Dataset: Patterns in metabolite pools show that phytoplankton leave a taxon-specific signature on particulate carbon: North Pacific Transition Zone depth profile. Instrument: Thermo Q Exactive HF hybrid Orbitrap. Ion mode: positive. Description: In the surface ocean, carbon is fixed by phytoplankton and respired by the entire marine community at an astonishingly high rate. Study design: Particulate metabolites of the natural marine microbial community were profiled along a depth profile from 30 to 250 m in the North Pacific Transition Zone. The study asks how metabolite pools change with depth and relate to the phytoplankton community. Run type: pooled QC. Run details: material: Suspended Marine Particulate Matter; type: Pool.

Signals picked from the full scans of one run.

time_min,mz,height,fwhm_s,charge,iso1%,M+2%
20.90,142.948,1.1e5,259,-,-,-
20.90,213.094,3.8e4,15,-,-,-
20.95,461.971,2.7e4,98,-,-,-
20.97,132.138,8.7e4,609,-,-,-
20.97,211.952,6.8e4,200,-,-,-
20.98,322.848,4.6e4,236,-,-,-
20.98,120.982,2.7e4,215,-,-,-
21.00,179.010,6.2e4,249,-,-,-
21.07,305.919,4.2e4,175,-,-,-
21.09,181.122,2.7e4,176,-,-,-
21.12,239.932,7.5e4,209,-,-,-
21.12,259.148,3.4e4,129,-,-,-
21.14,395.999,6.1e4,227,-,-,-
21.15,186.149,2.5e4,77,-,-,-
21.18,141.000,4.1e4,168,-,-,-
21.18,208.039,3.4e4,182,-,-,-
21.20,141.091,2.6e4,230,-,-,-
21.22,85.051,5.2e4,427,-,-,-
21.29,270.909,2.5e4,152,-,-,-
21.31,180.940,2.9e4,114,-,-,-
21.32,172.153,2.5e4,42,-,-,-
21.37,186.912,6.4e4,157,-,-,-
21.37,214.100,6.4e4,58,-,-,-
21.37,252.025,3.3e4,202,-,-,-
21.37,412.830,2.8e4,106,-,-,-
21.40,156.102,2.5e4,57,-,-,-
21.45,177.976,4.1e4,209,-,-,-
21.54,277.924,5.9e4,151,-,-,-
21.68,213.094,3.5e4,10,-,-,-
21.68,226.904,3.1e4,23,-,-,-
21.68,335.978,2.6e4,42,-,-,-
21.70,106.972,4.6e4,240,-,-,-
21.72,120.973,3.3e4,156,-,-,-
21.72,352.876,3.0e4,125,3,55,-
21.73,129.957,3.2e4,151,-,-,-
21.73,184.920,3.0e4,123,-,-,-
21.75,238.898,6.4e4,197,-,-,-
21.75,186.944,4.0e4,115,-,-,-
21.75,119.084,2.5e4,36,-,-,-
21.76,141.051,3.0e4,208,-,-,-
